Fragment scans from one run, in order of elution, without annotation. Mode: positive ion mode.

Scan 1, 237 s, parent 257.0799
89.0574=49;
114.0922=52;
155.9836=50;
156.0606=50;
172.1003=48;
174.9997=35;
182.1274=60;
188.0591=37;
198.0393=40;
201.0439=39;
213.0872=73;
214.0140=45;
215.0886=58;
216.0539=100;
217.0613=65;
218.7577=44;
223.0513=50;
233.0487=39;
234.0643=67;
238.1479=37;
239.1518=42;
240.1495=51

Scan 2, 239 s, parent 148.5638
106.0007=87;
107.0472=67;
117.9572=26;
121.0259=51;
125.8478=33;
136.0755=7;
137.0513=100;
141.0462=64;
145.0673=74

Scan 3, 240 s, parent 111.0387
79.0159=34;
87.0040=39;
88.0200=100;
91.0294=57;
94.0628=36;
97.0263=45;
100.0082=9;
100.0321=43

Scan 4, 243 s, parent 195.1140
83.0189=16;
83.0334=16;
89.0578=15;
90.8777=13;
111.0416=15;
116.9983=10;
135.9967=10;
136.0742=100;
137.0723=24;
137.1351=8;
137.9396=3;
146.1181=6;
151.0937=11;
153.0060=7;
157.0185=17;
159.0154=19;
162.1014=14;
166.9800=8;
171.0848=18;
177.1130=9;
193.0985=20

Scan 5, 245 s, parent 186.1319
75.0252=3;
89.0411=9;
97.0462=3;
99.0624=8;
102.1251=4;
111.0816=3;
114.0898=4;
121.0742=5;
125.9841=5;
127.0938=29;
128.0986=6;
142.0540=4;
145.1058=34;
162.0116=7;
163.1155=100;
164.1210=15;
172.0537=3;
176.0617=3;
176.0782=3;
181.1266=23;
181.9508=4;
186.1319=50

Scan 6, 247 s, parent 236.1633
149.0066=7;
163.1115=6;
175.1115=6;
182.0150=5;
187.1498=5;
189.0476=5;
189.1269=4;
193.9836=7;
199.0841=5;
203.1470=11;
206.0449=7;
206.0648=8;
214.0783=7;
219.1022=5;
219.1739=100;
219.2073=6;
220.0980=6;
220.1767=27;
221.0606=7;
221.1818=5;
233.1218=6;
236.1622=18

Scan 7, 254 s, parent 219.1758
97.9906=33;
105.0308=37;
113.0580=41;
114.0955=50;
139.1145=50;
145.0867=44;
149.0659=55;
151.0769=33;
158.0868=50;
158.1518=38;
159.0783=40;
165.1254=39;
166.1387=66;
172.0956=38;
186.0637=36;
194.0808=41;
198.0535=40;
200.0563=49;
202.1031=46;
210.1782=57;
217.0825=45;
219.1776=100

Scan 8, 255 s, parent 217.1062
82.9774=39;
104.0712=33;
104.9473=19;
106.0234=30;
113.0982=47;
114.0919=52;
127.0756=31;
137.1354=24;
142.0731=44;
146.9993=35;
149.0554=18;
158.0519=24;
158.0769=27;
158.1519=32;
169.9894=19;
172.0982=28;
174.0311=19;
175.9563=16;
199.1322=15;
199.1686=39;
209.2166=29;
217.1076=100

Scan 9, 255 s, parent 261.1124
101.0610=63;
137.0097=46;
162.0081=100;
166.0029=49;
179.0155=62;
185.1915=58;
186.1126=46;
190.0662=79;
200.7853=51;
218.0297=90;
218.1148=63;
221.0492=25;
222.0020=56;
225.1472=61;
238.0290=46;
239.0577=56;
239.1100=57;
239.9623=39;
251.1242=82

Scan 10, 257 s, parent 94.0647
80.0337=11;
82.0148=11;
90.9991=10;
91.0541=12;
92.0338=11;
94.0650=100

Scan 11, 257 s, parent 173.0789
88.0514=7;
99.0819=14;
101.9925=4;
107.9688=16;
108.1383=24;
114.0909=100;
115.0937=40;
125.0685=15;
125.9617=17;
129.9627=16;
149.0674=13;
150.0156=18;
151.0181=12;
151.0694=17;
152.9889=22;
155.1482=23;
170.0463=11;
173.0774=64

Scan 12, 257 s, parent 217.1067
102.9989=20;
114.0895=30;
123.0467=21;
133.0635=16;
136.0741=24;
137.1050=15;
146.9919=13;
151.9406=14;
158.0867=24;
158.1553=23;
162.9304=22;
176.1091=20;
176.9862=18;
188.0159=18;
189.0915=19;
191.0761=18;
198.0393=19;
198.1148=17;
198.8403=19;
200.0533=14;
201.1543=14;
217.1071=100

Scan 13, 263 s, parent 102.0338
79.0149=25;
80.0177=21;
88.0233=100;
97.0324=14;
100.0262=18

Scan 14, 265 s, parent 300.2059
136.0728=100;
169.0363=18;
176.9118=25;
185.0719=14;
186.1446=17;
188.0237=19;
197.0999=15;
201.0045=16;
205.0157=15;
211.0692=17;
257.2538=17;
261.0817=15;
263.1934=17;
269.1291=24;
270.9685=14;
275.0551=16;
277.0768=23;
278.1202=15;
281.2590=30;
282.2668=22;
283.1699=19;
284.1874=16

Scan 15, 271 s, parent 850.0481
173.0780=34;
248.9146=24;
274.9772=24;
299.9290=25;
332.9760=26;
339.9341=24;
387.1226=30;
495.1512=23;
513.1813=25;
556.3113=30;
563.9906=30;
583.0591=28;
584.9713=26;
634.0156=42;
655.9844=26;
660.2075=26;
676.8317=29;
717.2292=26;
727.5477=24;
807.9995=100;
808.0852=25;
850.0470=26

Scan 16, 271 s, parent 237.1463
124.0371=37;
133.0891=49;
136.0760=48;
152.1077=38;
161.0179=36;
175.1268=42;
178.1228=34;
180.1028=43;
182.0532=8;
182.1095=34;
192.1334=39;
198.0426=41;
213.0128=34;
213.9191=32;
216.0500=41;
219.1412=44;
219.1765=26;
221.1235=28;
221.1737=30;
237.1453=100

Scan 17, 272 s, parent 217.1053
114.0901=36;
117.0675=33;
133.0661=35;
140.0472=29;
140.9971=23;
146.0128=26;
150.0159=20;
152.0415=27;
153.1270=32;
154.1003=35;
158.0831=32;
158.1496=56;
162.1272=40;
175.0320=27;
175.0767=19;
186.9383=26;
188.0817=22;
197.1091=33;
198.1824=30;
210.1179=34;
215.0371=45;
217.1072=100

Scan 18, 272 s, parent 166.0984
84.9577=100;
89.0656=36;
102.9689=42;
106.0297=54;
107.0496=28;
109.0979=32;
111.1216=30;
112.0162=23;
122.1049=35;
123.0911=30;
124.0529=34;
124.0871=34;
125.9874=43;
126.9525=42;
133.0546=35;
141.9856=46;
143.9959=70;
144.0280=18;
145.0582=36;
157.8547=4;
162.0120=58;
166.0998=74

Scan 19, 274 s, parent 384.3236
111.0794=46;
114.0973=49;
163.1487=42;
185.0615=49;
186.1178=38;
206.1564=43;
221.0283=41;
246.0209=42;
246.1207=52;
250.1821=62;
259.0783=36;
265.2558=37;
282.2831=75;
320.2607=50;
321.2566=82;
326.1644=43;
333.0078=41;
337.2857=54;
343.0745=38;
349.0364=40;
355.3452=48;
384.3239=100

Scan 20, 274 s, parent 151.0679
106.0028=45;
110.0374=66;
118.0416=4;
121.9553=59;
128.0278=48;
132.0061=30;
137.0533=45;
140.0587=100;
141.9782=40;
149.0553=46;
151.0694=51

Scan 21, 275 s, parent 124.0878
81.0132=8;
86.9911=21;
91.0257=23;
99.0344=8;
100.0306=36;
100.1038=7;
107.0576=15;
124.0868=100

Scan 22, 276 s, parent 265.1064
122.9851=14;
124.0878=10;
136.0781=11;
145.0532=11;
149.0651=15;
172.9966=14;
177.0869=12;
198.0479=16;
203.0567=15;
205.0647=13;
206.0281=11;
212.0270=11;
219.0231=15;
219.0731=12;
223.0785=10;
224.0299=12;
241.0353=13;
243.0923=17;
246.1740=14;
249.1777=17;
250.2113=11;
265.1064=100

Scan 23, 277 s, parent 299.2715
84.9615=63;
95.0839=52;
109.1019=76;
115.0966=58;
157.1359=56;
183.1167=49;
185.1077=57;
189.0862=63;
189.1190=55;
208.1424=57;
214.0729=56;
221.1586=54;
234.0642=47;
240.0301=52;
240.2488=52;
257.0902=51;
257.1169=52;
257.2515=56;
269.2592=100;
281.2550=59;
282.2595=49;
283.1796=48

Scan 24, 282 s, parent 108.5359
82.9972=100;
100.0281=87;
101.1107=37

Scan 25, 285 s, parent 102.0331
79.0181=71;
79.0390=3;
83.0462=25;
84.9608=21;
88.0210=100;
89.0186=18;
94.1073=4;
97.0306=30;
97.8607=12;
100.0328=24

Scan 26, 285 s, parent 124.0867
91.0276=35;
105.9394=19;
111.0271=17;
113.0157=21;
113.0389=26;
115.0517=28;
124.0869=100

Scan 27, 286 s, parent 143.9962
75.0239=46;
84.9600=58;
97.1009=56;
98.1046=41;
101.9482=43;
102.9665=45;
104.0142=48;
109.0996=46;
115.0751=42;
121.9595=38;
122.0232=37;
124.0256=35;
133.0634=41;
143.9973=100

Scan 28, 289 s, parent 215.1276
105.0061=44;
105.0526=100;
106.0334=53;
109.1059=33;
114.0494=37;
116.0047=36;
159.0204=37;
162.0103=53;
182.0472=62;
191.0540=58;
193.0101=48;
193.9587=31;
196.1746=49;
197.1588=44;
198.1595=39;
199.0505=44;
211.0117=43;
212.1106=18

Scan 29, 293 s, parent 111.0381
79.0159=11;
87.0022=28;
88.0009=35;
88.0209=80;
90.0042=30;
91.0939=19;
97.0275=100;
99.0067=34;
102.9605=19;
106.0335=49;
108.0204=38

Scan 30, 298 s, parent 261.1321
84.9575=15;
111.0792=19;
126.1355=13;
130.0871=20;
147.1193=14;
182.0388=23;
184.1021=16;
190.9740=17;
192.1324=18;
197.9801=13;
202.9541=22;
204.0289=14;
210.0017=20;
217.0759=15;
221.0544=17;
222.0042=21;
227.1617=17;
231.0890=20;
238.9524=15;
242.2298=17;
257.0623=14;
261.1309=100

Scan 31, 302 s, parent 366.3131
109.0956=11;
119.0938=11;
128.1108=12;
165.1637=11;
177.0926=11;
183.0817=23;
200.1940=11;
254.1068=11;
263.2391=12;
265.2559=11;
267.0365=14;
277.1601=11;
277.2480=14;
292.2586=13;
294.2769=37;
302.2548=19;
303.2336=13;
320.2589=42;
321.2664=30;
336.2775=15;
337.2860=21;
366.3130=100

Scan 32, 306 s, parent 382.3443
95.0834=16;
109.0958=15;
111.1173=25;
149.0943=19;
162.0132=16;
166.9984=15;
167.1141=15;
168.1721=17;
193.0105=17;
211.2173=18;
212.2124=17;
224.0836=16;
224.2086=15;
253.2524=17;
292.1431=17;
302.1018=15;
309.1889=23;
310.3143=21;
348.2940=40;
349.3030=16;
360.9222=15;
382.3417=100

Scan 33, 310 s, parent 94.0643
81.8565=21;
82.5360=47;
91.5424=19;
94.0636=100

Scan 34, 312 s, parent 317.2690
97.1012=46;
115.0389=50;
115.0772=52;
123.1217=44;
125.1352=50;
136.0716=51;
142.1345=48;
152.0435=47;
153.1684=45;
183.0788=83;
186.1584=58;
189.1625=46;
197.0891=48;
198.0476=53;
227.1411=49;
233.1037=45;
234.0608=100;
245.2309=58;
251.1176=55;
263.2357=49;
281.2516=49;
294.6831=48

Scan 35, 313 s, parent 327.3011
87.0522=52;
95.0837=100;
96.0867=45;
99.0798=47;
119.0849=66;
121.0609=47;
142.0989=52;
165.1277=47;
165.1609=49;
187.0790=47;
226.0336=47;
249.2607=66;
260.1351=46;
261.1066=57;
266.2941=48;
297.2900=47;
298.2989=49;
306.2167=53;
307.1568=54;
307.2056=46;
309.2904=72;
327.3059=68

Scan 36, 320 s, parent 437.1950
150.1375=4;
161.1084=6;
185.1130=5;
254.2467=4;
268.1783=4;
275.2405=6;
294.2809=5;
325.3286=5;
332.2139=6;
348.3265=6;
350.3452=7;
361.3867=5;
362.3473=4;
367.3716=7;
376.3224=10;
391.1442=5;
393.3551=5;
410.3778=5;
414.1708=4;
420.3399=6;
435.2292=5;
437.1968=100

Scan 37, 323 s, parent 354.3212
77.0036=36;
89.0412=45;
93.0726=52;
99.0663=31;
114.0921=32;
131.0873=50;
135.0804=35;
143.9992=36;
149.1065=37;
181.2036=40;
267.1311=39;
313.2955=38;
318.2282=34;
319.2611=35;
325.3196=65;
329.1591=32;
331.3044=63;
332.3107=65;
332.7036=38;
337.3019=68;
352.2817=40;
354.3214=100

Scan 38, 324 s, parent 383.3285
95.0896=17;
109.0977=15;
114.0877=16;
165.1253=21;
175.1448=20;
202.1086=21;
207.1796=21;
269.2619=23;
270.3116=23;
291.2870=17;
296.1253=16;
321.3009=15;
326.0423=15;
336.2993=22;
338.2856=18;
340.3292=15;
343.1360=17;
347.1373=15;
348.2929=20;
355.1359=17;
381.2567=26;
383.3267=100

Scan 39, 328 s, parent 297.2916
97.0989=14;
111.1191=12;
125.1017=12;
125.1351=13;
139.0392=12;
140.1056=16;
143.1198=12;
157.0981=11;
157.1355=13;
171.1497=26;
184.0484=12;
185.1127=12;
200.0952=16;
203.1781=15;
227.1799=11;
231.2041=11;
236.2161=18;
254.2841=22;
279.2327=23;
280.2579=11;
285.0966=16;
297.2906=100

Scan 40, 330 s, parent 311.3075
101.0708=25;
111.1213=24;
114.0908=29;
149.0041=17;
155.0738=18;
169.8958=23;
184.1213=26;
185.1641=17;
197.0611=18;
198.2266=19;
199.0953=22;
210.1346=17;
216.0522=25;
231.1286=18;
241.2232=48;
252.1866=30;
254.1448=18;
268.2560=20;
292.2664=39;
295.2566=20;
309.2896=25;
311.3066=100

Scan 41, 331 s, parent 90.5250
79.0141=9;
80.1172=4;
81.3463=17;
88.0228=100

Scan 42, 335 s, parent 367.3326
95.0857=16;
122.1001=13;
123.1172=13;
139.1472=13;
145.0754=15;
168.0763=15;
172.0934=14;
254.0964=20;
256.2092=17;
261.2074=17;
264.2269=14;
278.0344=13;
308.0287=14;
321.1246=14;
321.2600=14;
322.1479=14;
324.3226=31;
325.1918=13;
350.3120=31;
351.3201=18;
353.7769=15;
367.3329=100

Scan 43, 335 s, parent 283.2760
110.0696=26;
111.0437=35;
114.0919=68;
123.1150=26;
126.1268=31;
130.0148=44;
139.1143=27;
145.1009=28;
165.0694=29;
170.0993=26;
181.0400=24;
186.1177=31;
210.2240=36;
211.1590=44;
223.1466=29;
225.1886=37;
241.1368=29;
251.1175=32;
253.1190=31;
255.2141=29;
267.2475=25;
283.2736=100

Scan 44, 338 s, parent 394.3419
114.0920=36;
123.1152=36;
161.1260=32;
170.1579=31;
202.9773=30;
210.1522=30;
245.8870=27;
273.0481=27;
277.3125=30;
279.1563=28;
279.1929=55;
293.1360=27;
299.2126=36;
306.2938=32;
310.3259=34;
322.3101=36;
343.3730=27;
348.2953=31;
353.2855=36;
377.3577=28;
379.3097=43;
394.3416=100

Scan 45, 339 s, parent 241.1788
81.0310=24;
97.0989=50;
97.1224=6;
109.1017=58;
139.0767=45;
153.0256=25;
160.0877=34;
162.0052=44;
172.0926=39;
181.0533=22;
183.0814=38;
183.1379=31;
185.1019=6;
199.0588=41;
200.9990=23;
205.1895=8;
219.2758=10;
229.1019=30;
231.9242=39;
241.1755=100

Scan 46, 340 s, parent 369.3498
109.0996=100;
114.0960=54;
126.1290=60;
133.0863=82;
137.1351=56;
151.1499=61;
181.9533=60;
188.7716=62;
191.1061=53;
229.1199=58;
255.2013=63;
257.1506=71;
267.2506=75;
279.2655=54;
308.2240=57;
308.8666=64;
310.3113=54;
311.1396=59;
323.3086=53;
335.3079=58;
351.3346=90;
367.3377=72

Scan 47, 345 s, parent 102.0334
79.0194=29;
80.0140=22;
81.0113=29;
84.9567=26;
88.0222=100;
97.0276=81

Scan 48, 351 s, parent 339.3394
109.1062=13;
111.1184=9;
114.0942=13;
123.1144=12;
126.0914=10;
156.1407=8;
165.1205=10;
191.1039=8;
216.1288=11;
224.1015=10;
252.2315=8;
255.9458=8;
263.2105=14;
269.2174=9;
276.2675=9;
280.1408=13;
289.2382=11;
291.3112=10;
299.0376=8;
319.2789=9;
337.3265=17;
339.3394=100

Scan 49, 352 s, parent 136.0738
90.0894=18;
115.0435=14;
136.0743=100

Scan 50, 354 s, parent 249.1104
83.0863=35;
99.0467=50;
99.0862=10;
121.1031=43;
136.0738=57;
159.8973=24;
209.1567=34;
215.1802=24;
217.1768=51;
218.1829=36;
223.1327=40;
226.1632=36;
249.1105=100

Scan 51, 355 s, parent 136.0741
106.9572=13;
126.0514=13;
136.0737=100

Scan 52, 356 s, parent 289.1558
85.0641=9;
107.0885=15;
131.0735=15;
145.0676=9;
145.9213=9;
150.0620=9;
163.1514=10;
177.0948=9;
178.0432=10;
197.1870=9;
214.1310=11;
219.1833=18;
225.1860=10;
233.0901=10;
239.1130=9;
251.0990=10;
253.1731=9;
255.2399=12;
270.2661=12;
273.1138=14;
273.1894=14;
289.1559=100

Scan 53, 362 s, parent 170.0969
78.9081=1;
92.0471=13;
93.0646=11;
95.0895=7;
117.8730=1;
128.9874=3;
145.1510=19;
151.9551=8;
170.0969=100

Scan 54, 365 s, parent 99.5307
88.0012=100

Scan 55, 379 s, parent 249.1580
81.0758=19;
111.0417=10;
121.0129=14;
127.0709=13;
135.0524=15;
136.0727=100;
137.0794=16;
147.0811=11;
154.0802=10;
162.0079=18;
191.1063=14;
192.1163=9;
195.1346=21;
207.1166=22;
219.0170=5;
226.1475=6;
229.1352=20;
233.1614=15;
240.0453=10

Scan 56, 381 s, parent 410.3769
97.1011=32;
102.0648=33;
123.1174=39;
136.0688=34;
211.1448=36;
217.1293=33;
232.0882=33;
240.1471=34;
310.1753=35;
311.2617=34;
337.7375=37;
352.2271=39;
359.7859=36;
371.1644=47;
375.3328=35;
380.1126=40;
389.1900=33;
389.2841=32;
392.3495=47;
393.3429=47;
408.3528=38;
410.3771=100

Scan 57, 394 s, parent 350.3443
96.0794=25;
167.9869=37;
168.1751=24;
171.0180=19;
193.1962=24;
204.1808=19;
232.7952=21;
241.1071=23;
268.1336=28;
277.2042=21;
291.2227=24;
295.2786=23;
300.1671=20;
305.9749=25;
306.9111=21;
308.8717=27;
330.3297=21;
331.3072=21;
336.2861=23;
337.2639=22;
348.3691=26;
350.3435=100

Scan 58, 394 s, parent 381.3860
99.0606=66;
131.0899=54;
136.0739=55;
142.1636=88;
151.1532=88;
185.1651=56;
207.2126=55;
224.1973=72;
233.1108=56;
236.2357=72;
238.2200=56;
253.2815=63;
270.1820=78;
285.1250=62;
293.2323=60;
313.2373=66;
320.3001=55;
350.3007=100;
351.6987=57;
353.3607=56;
379.2694=93;
379.3839=66

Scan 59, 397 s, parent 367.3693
85.1045=21;
89.0711=19;
109.1033=27;
114.0950=25;
125.1353=36;
143.1224=21;
172.0981=36;
180.8102=20;
187.0005=19;
192.1771=18;
197.1507=31;
292.2652=18;
301.1796=29;
306.3106=24;
327.1884=29;
329.2995=25;
332.2791=19;
345.2096=26;
350.3495=19;
365.2297=19;
365.3223=43;
367.3698=100

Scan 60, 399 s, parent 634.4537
89.0580=54;
102.0729=37;
121.0743=38;
129.1029=24;
177.0498=21;
177.1135=28;
197.1395=21;
312.2587=22;
324.2607=23;
331.2289=25;
336.2156=23;
339.2482=21;
340.2340=35;
365.3546=23;
376.3311=30;
377.2612=25;
420.2664=24;
436.1837=26;
557.3329=22;
617.4168=25;
631.3489=29;
634.4526=100

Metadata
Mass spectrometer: maXis
Run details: run type: blank; method: C18 reversed-phase, positive mode, maXis
Dataset: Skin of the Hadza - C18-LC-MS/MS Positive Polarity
